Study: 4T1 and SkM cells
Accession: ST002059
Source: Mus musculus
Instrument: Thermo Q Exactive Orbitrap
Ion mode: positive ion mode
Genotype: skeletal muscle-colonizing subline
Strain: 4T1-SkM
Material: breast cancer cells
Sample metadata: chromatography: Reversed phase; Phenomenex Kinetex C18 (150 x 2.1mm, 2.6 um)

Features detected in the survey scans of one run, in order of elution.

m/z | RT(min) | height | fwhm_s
128.107 | 0.75 | 2.7e4 | 10
120.077 | 0.75 | 2.6e4 | 3
143.107 | 0.75 | 2.5e4 | 10
139.112 | 0.75 | 2.5e4 | 11
88.039 | 0.76 | 9.3e4 | 55
190.848 | 0.76 | 7.1e4 | 6
376.848 | 0.76 | 4.0e4 | 6
119.081 | 0.76 | 3.8e4 | 2
560.079 | 0.76 | 3.8e4 | 9
208.859 | 0.76 | 3.7e4 | 6
582.060 | 0.76 | 2.7e4 | 4
99.080 | 0.76 | 2.7e4 | 8
199.133 | 0.76 | 2.4e4 | 3
276.827 | 0.76 | 2.4e4 | 4
325.043 | 0.76 | 3.6e4 | 2
191.927 | 0.76 | 3.4e4 | 7
126.103 | 0.76 | 3.4e4 | 8
156.063 | 0.76 | 2.6e4 | 2
173.916 | 0.77 | 1.0e5 | 9
249.108 | 0.77 | 7.9e4 | 2
231.874 | 0.77 | 7.4e4 | 7
347.025 | 0.77 | 6.3e4 | 2
192.845 | 0.77 | 5.3e4 | 7
316.892 | 0.77 | 5.0e4 | 4
291.830 | 0.77 | 4.3e4 | 6
270.817 | 0.77 | 4.0e4 | 7
210.856 | 0.77 | 3.8e4 | 5
252.800 | 0.77 | 3.5e4 | 4
289.833 | 0.77 | 3.5e4 | 3
99.013 | 0.77 | 3.2e4 | 2
324.735 | 0.77 | 2.9e4 | 3
212.900 | 0.77 | 2.9e4 | 9
230.964 | 0.77 | 2.9e4 | 9
310.807 | 0.77 | 2.8e4 | 4
213.185 | 0.77 | 2.6e4 | 10
330.073 | 0.78 | 1.9e5 | 1
320.933 | 0.78 | 1.4e5 | 4
235.916 | 0.78 | 1.4e5 | 8
233.872 | 0.78 | 8.1e4 | 5
252.848 | 0.78 | 7.0e4 | 7
